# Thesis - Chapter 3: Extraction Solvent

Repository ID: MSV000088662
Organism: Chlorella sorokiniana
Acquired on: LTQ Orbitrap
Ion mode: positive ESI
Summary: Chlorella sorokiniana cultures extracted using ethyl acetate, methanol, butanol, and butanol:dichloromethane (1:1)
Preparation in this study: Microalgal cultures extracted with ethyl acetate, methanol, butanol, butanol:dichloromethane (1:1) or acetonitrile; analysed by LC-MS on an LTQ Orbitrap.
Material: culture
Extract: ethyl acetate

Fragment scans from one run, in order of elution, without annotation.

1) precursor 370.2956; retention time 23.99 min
110.080=5
115.985=6
133.087=7
134.121=6
165.091=22
204.957=11
205.026=7
205.045=38
205.059=12
205.129=9
227.128=100
247.255=6
284.070=23
328.082=12
368.421=7

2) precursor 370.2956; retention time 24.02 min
95.102=5
98.095=4
108.981=5
141.984=5
165.091=20
170.800=5
205.021=7
205.042=29
205.052=6
205.062=7
226.202=6
227.128=100
258.952=5
274.260=7
284.070=17
310.166=5
317.161=5
335.044=7

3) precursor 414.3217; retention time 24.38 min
114.991=7
115.976=7
137.927=7
149.023=12
198.974=6
204.958=10
205.030=9
205.043=43
205.058=9
243.103=7
259.979=7
271.154=100
279.160=9
284.070=23
307.335=7
331.133=7
376.944=7
405.668=7

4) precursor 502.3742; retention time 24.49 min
142.956=6
149.023=7
205.039=42
257.843=6
270.878=5
274.267=6
284.070=20
291.232=24
335.259=11
356.743=6
359.206=100
376.014=5
438.210=5
472.467=8
474.295=5
494.101=6

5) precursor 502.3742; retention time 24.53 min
149.024=10
196.056=7
205.025=7
205.033=10
205.043=36
205.129=6
227.837=6
240.134=6
275.113=5
284.070=20
291.232=34
297.132=5
315.186=5
355.770=6
359.206=100
386.902=6
430.745=6
472.477=10

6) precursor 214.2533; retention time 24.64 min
50.933=7
51.037=7
57.916=6
72.052=9
96.875=7
108.917=6
117.045=8
149.050=7
151.053=8
204.954=12
205.039=52
205.124=9
214.253=100

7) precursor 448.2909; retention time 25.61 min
135.877=6
204.951=7
205.018=9
205.036=36
205.056=7
205.122=6
217.035=8
238.225=6
273.097=19
279.160=7
284.070=17
329.159=64
352.245=6
361.224=9
373.298=8
392.053=6
403.233=100
418.506=7

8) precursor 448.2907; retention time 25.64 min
130.941=5
149.023=6
181.998=5
204.953=8
205.038=32
213.076=7
217.035=8
259.155=6
273.097=21
274.260=6
284.070=19
329.159=59
373.296=7
399.912=4
402.479=5
403.233=100
418.507=7
433.205=5

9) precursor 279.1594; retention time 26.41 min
69.958=6
86.972=6
100.921=7
101.851=8
110.919=6
149.024=100
167.034=13
172.956=7
204.949=9
205.034=48
235.127=6
242.109=5
250.776=7
255.011=6

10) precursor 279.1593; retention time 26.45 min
130.878=6
149.024=100
165.872=6
203.180=7
204.901=6
204.948=8
205.032=46
206.184=5
209.980=6
234.201=6
238.015=7
243.094=6
245.831=7
261.025=5

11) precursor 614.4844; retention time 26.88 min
205.022=11
205.032=37
205.048=5
214.897=6
245.764=8
249.887=5
284.069=20
289.121=7
415.254=100
418.490=12
472.440=8
526.990=8
537.535=8
564.302=5
592.148=5
593.440=5

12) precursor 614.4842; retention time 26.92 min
163.838=5
204.943=7
205.029=34
205.114=8
284.070=18
311.246=5
335.027=5
396.098=5
415.254=100
418.494=6
419.203=4
441.068=5
460.696=5
472.444=6
512.236=5
556.991=5
570.403=5
600.932=5

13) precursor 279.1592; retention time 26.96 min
71.924=6
79.092=6
126.104=5
126.869=5
149.023=100
157.065=5
167.034=13
180.857=7
184.873=6
205.027=43
206.176=6
214.113=5
218.232=7
228.176=6
261.083=6

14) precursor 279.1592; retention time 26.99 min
82.086=6
88.059=5
98.994=5
100.905=5
112.940=5
117.846=5
149.023=100
152.945=5
160.180=6
167.034=7
204.948=10
205.025=7
205.033=44
212.947=6
213.093=6
218.808=7
237.927=6
257.784=6

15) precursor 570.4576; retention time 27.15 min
165.907=3
183.937=4
205.014=4
205.033=17
205.051=6
226.777=4
284.070=13
284.243=3
302.366=4
330.886=4
371.228=100
373.288=4
400.688=3
418.491=4
431.879=3
472.443=4
474.866=4
555.671=5

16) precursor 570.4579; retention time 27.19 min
149.023=4
166.823=3
205.012=5
205.033=20
252.307=4
274.259=4
284.070=13
298.816=3
302.024=3
327.200=3
371.228=100
415.012=3
415.373=4
501.355=3
512.867=3
537.546=5
541.886=3
552.521=3

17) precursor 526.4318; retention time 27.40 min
130.122=3
137.999=3
149.024=4
205.024=4
205.036=5
205.046=21
205.131=5
247.124=3
252.307=4
257.922=3
259.834=3
284.070=12
327.201=100
358.681=3
368.961=3
487.359=4
487.960=3
489.303=3

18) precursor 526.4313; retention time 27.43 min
134.017=3
146.157=4
204.959=5
205.033=5
205.044=23
205.058=4
228.175=4
238.121=4
238.880=4
257.989=4
284.069=11
327.202=100
339.263=4
386.911=3
418.513=5
451.488=4
472.449=4
509.682=3

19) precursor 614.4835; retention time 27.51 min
204.956=7
205.019=9
205.041=37
205.059=8
252.303=6
274.260=9
284.070=18
302.376=6
308.174=6
319.323=5
321.984=6
331.219=6
378.279=6
415.254=100
421.732=6
466.080=5
487.488=6
537.541=9

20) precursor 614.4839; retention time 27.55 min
163.148=5
167.834=7
180.057=5
199.776=6
204.957=7
205.042=36
205.126=5
231.796=6
255.174=6
264.920=7
284.069=20
302.376=5
355.151=6
415.253=100
502.759=5
555.126=8
575.066=5
611.762=7

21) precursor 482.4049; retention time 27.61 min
125.933=4
149.023=7
151.001=3
180.958=4
198.836=4
205.040=25
205.127=4
212.158=3
268.828=4
274.253=4
283.175=100
284.069=11
287.840=4
335.031=4
373.291=5
393.466=3
393.688=4
472.443=4

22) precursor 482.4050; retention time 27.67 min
134.861=4
193.826=4
198.857=4
201.786=4
204.961=5
205.026=7
205.045=25
240.297=4
248.239=3
252.314=5
283.175=100
284.070=12
301.683=4
303.307=4
373.288=4
463.173=4

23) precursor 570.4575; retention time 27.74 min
169.093=4
180.222=4
205.019=4
205.040=26
205.058=4
284.069=13
305.851=3
371.228=100
373.281=5
410.686=4
418.490=4
436.340=3
472.436=4
475.478=3
486.009=3
537.526=4

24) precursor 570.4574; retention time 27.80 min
160.851=3
171.065=3
191.239=3
205.024=4
205.033=5
205.042=20
205.055=4
249.896=4
256.963=4
274.260=3
279.161=4
284.070=14
295.063=3
371.228=100
375.267=3
418.507=5
462.684=3
467.313=3

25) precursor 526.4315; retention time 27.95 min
149.023=7
163.050=4
190.827=4
205.038=19
205.052=6
223.154=4
241.230=3
248.147=3
279.159=4
284.070=12
291.157=4
309.018=3
327.201=100
339.898=4
340.134=4
394.020=3
429.918=3
502.526=4

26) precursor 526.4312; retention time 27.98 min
130.961=3
204.958=7
205.025=4
205.043=23
205.059=3
205.129=3
237.156=3
284.069=11
307.827=4
327.201=100
348.232=3
472.469=5

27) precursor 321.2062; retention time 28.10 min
75.992=6
86.929=5
113.132=6
133.055=6
149.023=100
173.856=6
204.956=9
205.022=10
205.041=46
205.126=10
274.278=8
278.032=6
283.277=9
284.070=23
288.107=7
312.878=6

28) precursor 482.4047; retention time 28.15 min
121.085=4
128.845=4
205.033=7
205.041=23
205.126=5
213.046=4
249.906=5
252.301=4
252.311=5
274.274=4
283.175=100
284.069=12
319.844=4
326.031=4
335.054=4
389.462=4
408.242=4
442.256=4

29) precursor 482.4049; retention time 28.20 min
134.151=4
143.826=4
144.992=4
175.174=4
205.026=6
205.036=23
205.049=4
205.121=5
230.971=3
252.303=4
283.175=100
284.069=12
335.061=4
389.480=4
460.217=3
464.513=3
469.402=3
472.488=4

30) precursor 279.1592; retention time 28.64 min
108.134=6
113.034=6
118.080=6
149.023=100
149.889=7
156.804=7
161.936=6
167.035=10
174.952=10
191.098=6
195.000=6
205.034=46
205.119=8
230.844=6
252.310=11

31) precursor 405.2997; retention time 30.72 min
143.964=6
149.023=100
156.802=5
191.889=5
204.967=5
205.038=17
205.048=30
222.120=6
269.740=7
273.015=6
274.189=8
279.160=11
284.070=21
293.174=10
313.214=7
341.914=6
385.441=6
397.844=7

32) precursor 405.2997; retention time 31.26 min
126.870=6
142.837=6
149.023=100
204.961=9
205.026=7
205.046=46
205.056=10
205.064=11
205.133=7
209.089=7
279.159=8
284.069=25
350.435=7
351.032=6
361.843=6
376.814=9
381.959=7
400.680=6

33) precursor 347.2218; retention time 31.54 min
98.961=5
124.042=5
149.024=100
171.173=5
177.804=6
187.957=6
190.211=5
205.038=13
205.047=32
205.877=5
243.265=6
251.127=12
252.303=6
284.070=20
310.266=7
321.092=5
322.869=5
335.016=7

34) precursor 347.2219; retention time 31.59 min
90.968=5
129.857=5
133.910=5
141.852=6
143.176=5
149.023=100
151.827=5
205.017=5
205.028=12
205.047=36
205.069=9
263.973=5
284.069=20

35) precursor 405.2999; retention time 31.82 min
100.890=5
114.016=4
130.076=5
149.023=100
182.941=5
205.043=11
205.052=27
205.066=9
255.843=4
267.236=4
274.230=5
274.246=5
279.160=8
284.069=18
336.875=5
373.279=7
374.444=4
389.462=5

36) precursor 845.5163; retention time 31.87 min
230.177=2
233.933=2
284.070=10
291.905=3
355.430=3
447.483=2
462.057=3
466.930=3
543.292=100
580.351=3
623.175=3
640.423=3
645.895=6
806.845=4
817.641=3
839.901=4
840.170=4
845.515=20

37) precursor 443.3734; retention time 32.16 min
114.851=6
115.890=7
204.963=7
205.031=11
205.048=36
205.069=9
213.084=6
218.917=6
233.081=5
284.070=20
295.228=12
295.263=7
335.040=7
352.663=6
403.744=6
407.352=100
418.705=7
429.839=6

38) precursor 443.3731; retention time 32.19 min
149.024=7
204.962=9
205.028=7
205.048=34
205.058=7
205.064=7
266.027=6
277.216=7
284.070=20
292.925=7
295.226=7
295.262=11
383.252=6
389.341=10
394.725=6
407.352=100
418.452=8
440.688=6

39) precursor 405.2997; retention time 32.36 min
110.951=4
118.081=4
149.024=100
204.961=8
205.030=7
205.036=7
205.046=28
205.063=5
241.985=4
252.297=4
257.138=4
258.221=4
269.704=5
279.161=5
284.071=18
367.727=5
386.994=5

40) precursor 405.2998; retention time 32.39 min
108.967=3
119.028=3
149.024=100
181.108=4
205.034=7
205.044=20
252.300=4
256.734=3
260.116=3
273.898=3
279.943=3
284.070=11
287.734=3
294.076=4
299.041=3
373.268=5
380.691=3
389.459=4

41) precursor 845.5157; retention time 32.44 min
249.901=6
252.291=4
256.060=3
284.070=13
376.753=4
439.276=3
472.470=5
475.885=4
538.338=4
543.292=100
645.858=7
726.769=4
773.229=4
806.847=7
832.543=4
839.949=5
841.363=5
845.513=22

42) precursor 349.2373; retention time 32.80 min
90.966=6
113.072=6
126.872=6
141.932=6
149.024=100
205.029=13
205.047=38
205.064=11
205.072=7
216.992=6
235.931=7
272.928=7
284.069=25
300.283=6
319.837=7

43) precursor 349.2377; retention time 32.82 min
93.112=4
144.025=5
149.023=100
170.837=4
195.834=5
204.950=8
205.034=15
205.043=28
237.990=6
252.298=8
257.025=5
284.070=16
285.011=5

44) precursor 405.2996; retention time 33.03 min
149.023=100
150.027=43
179.192=6
192.120=6
195.198=6
205.035=15
205.043=39
209.852=6
219.972=7
226.210=6
274.271=7
275.013=6
284.070=22
331.082=7
335.049=7
345.684=6
372.812=6
385.275=6

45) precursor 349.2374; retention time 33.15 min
91.888=6
129.924=5
144.008=6
149.024=100
150.027=41
205.015=5
205.025=6
205.045=31
205.054=7
205.062=7
207.825=6
224.196=5
252.294=5
284.070=20
305.731=6
324.397=6
335.027=8

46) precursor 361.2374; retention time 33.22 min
130.953=6
138.900=7
149.023=100
189.210=6
205.020=7
205.032=7
205.043=42
205.054=11
205.128=8
208.779=6
224.148=6
265.143=12
268.781=6
284.069=25
316.365=6
335.040=7
348.379=8

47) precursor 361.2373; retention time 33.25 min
149.023=100
168.054=5
176.173=6
180.876=5
201.140=6
205.036=19
205.044=35
205.128=9
207.934=6
226.244=6
230.176=7
258.721=5
283.299=6
284.069=21
291.763=7
354.995=6

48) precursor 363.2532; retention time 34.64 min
93.119=5
95.935=5
100.924=5
103.922=5
107.862=6
149.023=100
150.027=65
163.070=5
175.999=6
189.973=5
198.003=5
205.037=6
205.043=8
205.055=32
205.066=11
281.878=5
284.070=20
308.029=7

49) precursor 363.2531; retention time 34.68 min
90.936=5
123.831=6
149.023=100
150.027=53
156.058=5
177.043=6
205.044=8
205.061=37
205.074=9
223.054=6
231.165=5
244.292=5
252.743=5
274.256=7
284.069=17
289.932=5
316.893=6
318.389=5

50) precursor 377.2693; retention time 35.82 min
149.024=100
181.792=5
187.026=4
205.053=23
205.073=5
205.138=6
219.095=4
220.847=4
226.229=4
252.304=6
252.318=4
265.143=11
268.038=4
279.161=7
284.070=14
302.365=4
323.193=4
346.408=4

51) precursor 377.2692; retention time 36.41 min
97.858=6
111.872=7
143.815=6
149.023=100
149.829=6
150.027=58
179.107=6
196.871=6
200.033=6
204.968=7
205.043=16
205.052=37
245.842=7
247.965=6
284.069=24
297.262=7
353.003=6
359.443=6

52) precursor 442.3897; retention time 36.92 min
125.071=6
125.858=7
149.023=36
151.047=6
182.891=7
204.961=7
205.044=33
205.066=9
205.128=10
230.950=6
249.891=7
279.159=24
281.893=7
284.070=21
315.180=100
347.959=6
390.721=7
418.507=8

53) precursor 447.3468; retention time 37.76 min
136.820=15
139.102=16
205.035=33
205.050=100
205.063=26
205.135=21
207.865=18
252.319=22
274.245=20
284.070=61
285.900=19
309.203=29
312.128=18
345.203=16
356.258=18
370.038=16
373.276=23
432.069=18

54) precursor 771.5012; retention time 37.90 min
205.038=3
205.055=16
205.075=3
205.140=3
249.898=3
284.070=9
440.703=3
469.278=81
470.281=100
472.460=3
543.293=23
544.296=40
586.144=3
609.435=3
645.928=6
669.235=3
672.730=3
716.239=3

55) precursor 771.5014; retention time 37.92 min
205.034=5
205.052=20
205.069=4
205.137=4
284.070=11
469.277=100
470.280=100
472.464=5
537.556=4
543.293=21
544.296=47
550.009=4
617.090=4
645.934=6
682.141=4
715.690=4
734.328=4
771.503=4

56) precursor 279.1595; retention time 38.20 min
65.058=6
68.046=5
70.944=6
76.879=7
91.127=6
111.841=8
120.909=6
135.889=6
149.024=100
150.090=7
174.225=7
174.953=21
196.021=8
205.051=56
252.301=8
258.709=8
274.247=9

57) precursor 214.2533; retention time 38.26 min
51.938=6
55.073=5
70.010=6
78.996=6
102.961=6
109.092=6
116.888=6
129.084=6
131.975=5
164.098=5
171.149=6
190.891=7
204.967=9
205.029=6
205.033=6
205.051=42
211.130=5
214.253=100

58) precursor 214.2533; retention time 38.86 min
66.087=4
70.992=4
75.982=4
87.967=4
103.112=4
122.887=4
129.974=4
134.089=5
154.044=4
177.931=4
185.956=4
189.202=4
205.048=12
205.057=27
205.068=7
205.080=5
205.143=7
214.253=100

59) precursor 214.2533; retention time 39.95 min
59.009=4
64.053=4
76.897=4
90.905=4
164.842=4
166.936=4
176.956=4
191.933=4
204.971=7
205.057=29
205.073=4
205.142=5
211.042=3
214.253=100
